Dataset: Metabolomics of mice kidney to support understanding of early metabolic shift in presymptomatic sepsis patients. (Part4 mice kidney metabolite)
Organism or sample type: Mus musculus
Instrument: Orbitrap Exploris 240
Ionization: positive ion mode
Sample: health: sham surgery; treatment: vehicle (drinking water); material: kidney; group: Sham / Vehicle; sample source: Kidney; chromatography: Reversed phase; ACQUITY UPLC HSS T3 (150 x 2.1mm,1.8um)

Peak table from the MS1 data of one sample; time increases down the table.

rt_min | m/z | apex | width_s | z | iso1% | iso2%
6.71 | 817.644 | 6.6e5 | 3 | - | - | -
6.71 | 104.053 | 6.4e5 | 3 | - | - | -
6.71 | 749.411 | 4.6e5 | 3 | - | - | -
6.71 | 88.076 | 3.6e5 | 91 | - | - | -
6.72 | 695.919 | 3.7e6 | 3 | 2 | 125 | -
6.72 | 789.412 | 3.2e6 | 2 | - | - | -
6.72 | 275.160 | 3.0e6 | 3 | - | - | -
6.72 | 788.410 | 2.8e6 | 3 | 3 | 125 | -
6.72 | 520.332 | 2.7e6 | 3 | - | - | -
6.72 | 927.556 | 1.8e6 | 3 | 3 | 174 | -
6.72 | 765.402 | 1.7e6 | 3 | - | - | -
6.72 | 591.559 | 1.6e6 | 2 | - | - | -
6.72 | 599.794 | 1.6e6 | 2 | - | - | -
6.72 | 799.054 | 1.5e6 | 3 | 3 | 88 | -
6.72 | 65.119 | 1.3e6 | 3 | - | - | -
6.72 | 86.788 | 1.3e6 | 3 | - | - | -
6.72 | 600.044 | 1.2e6 | 3 | - | - | -
6.72 | 86.862 | 1.0e6 | 3 | - | - | -
6.72 | 430.266 | 9.2e5 | 3 | - | - | -
6.72 | 731.932 | 9.0e5 | 3 | 2 | 127 | -
6.72 | 654.842 | 8.6e5 | 3 | - | - | -
6.72 | 601.535 | 7.4e5 | 3 | - | - | -
6.72 | 818.395 | 5.6e5 | 3 | - | - | -
6.73 | 591.809 | 3.9e6 | 3 | 2 | 50 | -
6.73 | 247.165 | 3.5e6 | 3 | - | - | -
6.73 | 670.916 | 3.2e6 | 3 | 2 | 68 | -
6.73 | 628.664 | 2.8e6 | 3 | 3 | 115 | -
6.73 | 524.830 | 1.4e6 | 4 | 2 | 54 | -
6.73 | 710.378 | 9.7e5 | 3 | - | - | -
6.73 | 671.352 | 3.7e5 | 3 | - | - | -
6.74 | 679.757 | 1.4e6 | 3 | 3 | 105 | -
6.74 | 821.397 | 1.3e6 | 3 | - | - | -
6.74 | 773.398 | 1.0e6 | 3 | - | - | -
6.74 | 744.395 | 9.4e5 | 3 | - | - | -
6.74 | 713.423 | 9.2e5 | 3 | - | - | -
6.74 | 773.598 | 8.0e5 | 3 | - | - | -
6.74 | 357.215 | 7.8e5 | 3 | - | - | -
6.74 | 730.399 | 7.0e5 | 3 | - | - | -
6.74 | 966.745 | 6.6e5 | 3 | - | - | -
6.74 | 309.181 | 5.7e5 | 3 | - | - | -
